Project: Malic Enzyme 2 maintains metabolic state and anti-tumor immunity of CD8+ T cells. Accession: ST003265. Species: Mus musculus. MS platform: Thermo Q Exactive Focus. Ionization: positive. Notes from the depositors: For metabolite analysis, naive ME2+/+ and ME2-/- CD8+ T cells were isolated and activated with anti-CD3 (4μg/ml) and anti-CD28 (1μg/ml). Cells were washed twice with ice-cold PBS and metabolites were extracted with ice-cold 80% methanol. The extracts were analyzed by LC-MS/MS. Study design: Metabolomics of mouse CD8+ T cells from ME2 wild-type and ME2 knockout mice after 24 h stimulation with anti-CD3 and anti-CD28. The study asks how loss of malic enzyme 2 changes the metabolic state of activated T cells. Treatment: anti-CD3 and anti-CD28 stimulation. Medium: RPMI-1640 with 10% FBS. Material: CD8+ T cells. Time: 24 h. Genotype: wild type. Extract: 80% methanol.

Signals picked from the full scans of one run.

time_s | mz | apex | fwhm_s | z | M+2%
879 | 740.765 | 2.1e5 | 6 | 1 | -
879 | 745.051 | 2.0e5 | 5 | 1 | -
880 | 202.969 | 1.9e6 | 35 | - | -
880 | 576.841 | 1.9e6 | 6 | - | -
880 | 254.899 | 1.8e6 | 9 | - | -
880 | 308.933 | 1.4e6 | 14 | - | -
880 | 554.775 | 1.3e6 | 6 | - | -
880 | 636.862 | 1.3e6 | 6 | - | -
880 | 433.868 | 1.2e6 | 5 | - | -
880 | 694.820 | 1.2e6 | 8 | - | -
880 | 200.006 | 1.2e6 | 6 | - | -
880 | 636.779 | 1.1e6 | 6 | - | -
880 | 554.859 | 8.1e5 | 7 | - | -
880 | 514.840 | 7.9e5 | 6 | - | -
880 | 696.800 | 7.5e5 | 5 | - | -
880 | 723.069 | 7.3e5 | 5 | - | -
880 | 269.994 | 6.6e5 | 5 | - | -
880 | 240.967 | 6.0e5 | 5 | - | -
880 | 332.868 | 5.4e5 | 6 | - | -
881 | 221.988 | 2.2e6 | 7 | - | -
881 | 716.886 | 1.9e6 | 17 | - | -
881 | 718.865 | 1.2e6 | 7 | - | -
881 | 178.024 | 1.2e6 | 6 | - | -
881 | 526.905 | 1.1e6 | 5 | - | -
881 | 303.991 | 9.3e5 | 6 | - | -
881 | 210.956 | 9.2e5 | 8 | - | -
881 | 403.900 | 9.1e5 | 8 | - | -
881 | 404.922 | 8.7e5 | 7 | - | -
881 | 776.823 | 7.9e5 | 6 | - | -
881 | 596.844 | 6.9e5 | 6 | - | -
881 | 678.847 | 5.6e5 | 5 | - | -
881 | 742.827 | 5.4e5 | 2 | - | -
881 | 740.931 | 4.2e5 | 2 | - | -
881 | 739.868 | 1.2e5 | 12 | - | -
882 | 743.850 | 1.2e5 | 10 | - | -
882 | 656.865 | 2.1e6 | 8 | - | -
882 | 500.908 | 1.0e6 | 12 | - | -
882 | 494.921 | 9.8e5 | 13 | - | -
882 | 644.850 | 6.7e5 | 5 | - | -
882 | 742.400 | 3.7e5 | 6 | - | -
883 | 283.967 | 1.5e6 | 6 | - | -
883 | 496.433 | 1.4e6 | 5 | - | -
883 | 576.924 | 1.3e6 | 6 | - | -
883 | 352.922 | 1.1e6 | 9 | - | -
883 | 464.939 | 7.9e5 | 5 | - | -
883 | 739.899 | 4.7e5 | 3 | - | -
884 | 598.906 | 2.3e6 | 20 | - | -
884 | 409.934 | 2.2e6 | 6 | - | -
884 | 493.973 | 2.2e6 | 8 | - | -
884 | 477.942 | 2.1e6 | 7 | - | -
884 | 595.922 | 1.7e6 | 7 | - | -
884 | 658.927 | 1.6e6 | 12 | - | -
884 | 453.898 | 1.6e6 | 6 | - | -
884 | 723.951 | 1.4e6 | 7 | - | -
884 | 167.980 | 1.4e6 | 6 | - | -
884 | 395.939 | 1.4e6 | 5 | - | -
884 | 418.905 | 1.2e6 | 6 | - | -
884 | 269.918 | 1.2e6 | 10 | - | -
884 | 805.954 | 1.1e6 | 6 | - | -
884 | 820.871 | 1.1e6 | 7 | - | -
884 | 740.847 | 1.0e6 | 8 | - | -
884 | 798.889 | 9.8e5 | 9 | - | -
884 | 742.883 | 8.3e5 | 17 | - | -
884 | 747.914 | 6.0e5 | 7 | - | -
885 | 781.993 | 2.4e6 | 7 | - | -
885 | 537.476 | 2.4e6 | 6 | - | -
885 | 473.922 | 2.2e6 | 10 | - | -
885 | 619.479 | 2.0e6 | 7 | - | -
885 | 575.976 | 1.9e6 | 7 | - | -
885 | 641.948 | 1.7e6 | 5 | - | -
885 | 738.868 | 1.6e6 | 12 | - | -
885 | 582.911 | 1.6e6 | 21 | - | -
885 | 566.455 | 1.5e6 | 5 | - | -
885 | 578.477 | 1.5e6 | 8 | - | -
885 | 590.459 | 1.3e6 | 5 | - | -
885 | 619.438 | 1.3e6 | 5 | - | -
885 | 527.936 | 1.2e6 | 6 | - | -
885 | 742.442 | 8.5e5 | 5 | 1 | -
885 | 313.936 | 6.7e5 | 5 | - | -
886 | 744.393 | 1.7e5 | 16 | - | -
887 | 403.941 | 2.2e6 | 11 | - | -
887 | 638.918 | 2.1e6 | 9 | - | -
887 | 186.990 | 2.1e6 | 12 | - | -
887 | 496.474 | 1.5e6 | 8 | - | -
887 | 550.907 | 1.2e6 | 7 | - | -
887 | 376.967 | 1.2e6 | 7 | - | -
887 | 391.961 | 1.1e6 | 5 | - | -
887 | 515.914 | 9.8e5 | 9 | - | -
887 | 519.938 | 9.8e5 | 5 | - | -
887 | 740.845 | 8.6e5 | 2 | - | -
888 | 748.907 | 1.9e5 | 17 | - | -
888 | 714.913 | 2.1e6 | 8 | - | -
888 | 493.945 | 2.0e6 | 10 | - | -
888 | 534.961 | 2.0e6 | 7 | - | -
888 | 718.922 | 1.8e6 | 16 | - | -
888 | 427.944 | 1.7e6 | 6 | - | -
888 | 621.431 | 1.7e6 | 5 | - | -
888 | 444.901 | 1.6e6 | 10 | - | -
888 | 485.903 | 1.6e6 | 6 | - | -
888 | 664.915 | 1.6e6 | 16 | - | -
888 | 566.497 | 1.4e6 | 7 | - | -
888 | 672.463 | 1.4e6 | 5 | - | -
888 | 667.939 | 1.4e6 | 5 | - | -
888 | 478.926 | 1.3e6 | 13 | - | -
888 | 837.918 | 1.2e6 | 7 | - | -
888 | 742.483 | 1.2e6 | 2 | 1 | -
888 | 746.918 | 1.1e6 | 16 | - | -
888 | 720.474 | 1.0e6 | 5 | - | -
888 | 560.929 | 9.9e5 | 7 | - | -
888 | 744.883 | 9.1e5 | 2 | - | -
889 | 433.021 | 2.2e6 | 7 | - | -
889 | 762.912 | 2.2e6 | 20 | - | -
889 | 540.948 | 2.1e6 | 41 | - | -
889 | 719.930 | 2.0e6 | 7 | - | -
889 | 785.437 | 1.9e6 | 3 | - | -
889 | 690.911 | 1.7e6 | 10 | - | -
889 | 691.453 | 1.7e6 | 8 | - | -
889 | 854.916 | 1.6e6 | 5 | - | -
889 | 844.915 | 1.5e6 | 10 | - | -
889 | 786.957 | 1.4e6 | 5 | - | -
889 | 580.430 | 1.3e6 | 7 | - | -
889 | 642.943 | 1.3e6 | 5 | - | -
889 | 878.919 | 1.2e6 | 6 | - | -
889 | 744.936 | 7.1e5 | 2 | - | -
890 | 796.917 | 2.3e6 | 8 | - | -
890 | 269.058 | 2.1e6 | 16 | - | -
890 | 866.939 | 2.1e6 | 18 | - | -
890 | 433.023 | 1.9e6 | 7 | - | -
890 | 866.897 | 1.9e6 | 13 | - | -
890 | 732.455 | 1.8e6 | 8 | - | -
890 | 632.910 | 1.8e6 | 9 | - | -
890 | 458.944 | 1.8e6 | 16 | - | -
890 | 761.474 | 1.4e6 | 8 | - | -
890 | 748.991 | 1.1e6 | 2 | - | -
890 | 919.921 | 1.0e6 | 6 | - | -
890 | 743.891 | 1.0e6 | 14 | - | -
890 | 741.614 | 7.3e5 | 2 | - | -
891 | 551.966 | 1.9e6 | 8 | - | -
891 | 603.931 | 1.9e6 | 6 | - | -
891 | 814.458 | 1.3e6 | 6 | - | -
891 | 744.436 | 1.3e6 | 16 | - | -
891 | 294.963 | 1.3e6 | 10 | - | -
891 | 351.015 | 1.3e6 | 6 | - | -
891 | 502.980 | 1.0e6 | 5 | - | -
891 | 551.953 | 8.3e5 | 6 | - | -
892 | 638.471 | 2.4e6 | 21 | - | -
892 | 673.912 | 2.2e6 | 11 | - | -
892 | 613.964 | 2.1e6 | 6 | - | -
892 | 529.985 | 2.0e6 | 7 | - | -
892 | 630.962 | 1.9e6 | 8 | - | -
892 | 350.986 | 1.4e6 | 6 | - | -
893 | 597.930 | 2.2e6 | 24 | - | -
893 | 128.955 | 2.0e6 | 7 | - | -
893 | 575.948 | 1.7e6 | 23 | - | -
893 | 520.482 | 1.2e6 | 5 | - | -
893 | 929.995 | 1.2e6 | 8 | - | -
893 | 612.984 | 1.1e6 | 9 | - | -
893 | 671.964 | 9.9e5 | 5 | - | -
893 | 240.967 | 9.5e5 | 5 | - | -
894 | 739.940 | 1.5e5 | 16 | - | -
895 | 595.931 | 2.3e6 | 7 | - | -
895 | 679.934 | 2.2e6 | 13 | - | -
895 | 366.975 | 2.1e6 | 28 | - | -
895 | 573.949 | 2.0e6 | 8 | - | -
895 | 924.938 | 2.0e6 | 21 | - | -
895 | 785.437 | 1.9e6 | 7 | - | -
895 | 855.459 | 1.8e6 | 9 | - | -
895 | 802.475 | 1.7e6 | 8 | - | -
895 | 754.999 | 1.7e6 | 8 | - | -
895 | 948.942 | 1.4e6 | 5 | - | -
895 | 934.968 | 1.0e6 | 6 | - | -
895 | 740.969 | 6.5e5 | 2 | - | -
896 | 255.986 | 2.3e6 | 41 | - | -
896 | 490.959 | 1.8e6 | 7 | - | -
896 | 703.435 | 1.6e6 | 13 | - | -
896 | 212.972 | 1.5e6 | 33 | - | -
897 | 679.473 | 2.1e6 | 6 | - | -
897 | 621.432 | 1.8e6 | 9 | - | -
897 | 180.978 | 1.7e6 | 38 | - | -
897 | 993.010 | 1.4e6 | 9 | - | -
898 | 826.982 | 1.8e6 | 5 | - | -
898 | 720.474 | 1.7e6 | 6 | - | -
898 | 478.978 | 1.6e6 | 16 | - | -
898 | 351.015 | 1.5e6 | 8 | - | -
898 | 269.014 | 1.2e6 | 8 | - | -
898 | 108.251 | 7.9e5 | 6 | - | -
898 | 744.016 | 7.9e5 | 6 | - | -
898 | 741.942 | 6.7e5 | 2 | - | -
898 | 739.983 | 6.0e5 | 2 | - | -
899 | 515.032 | 2.2e6 | 6 | - | -
899 | 884.477 | 1.8e6 | 6 | - | -
899 | 556.008 | 1.6e6 | 8 | - | -
899 | 925.524 | 1.5e6 | 5 | - | -
899 | 972.944 | 1.5e6 | 8 | - | -
899 | 186.960 | 1.2e6 | 32 | - | -
899 | 937.461 | 1.2e6 | 9 | - | -
899 | 740.537 | 1.1e6 | 2 | - | -
899 | 515.927 | 1.0e6 | 6 | - | -
899 | 740.492 | 1.4e5 | 9 | - | -
900 | 227.991 | 2.3e6 | 45 | - | -
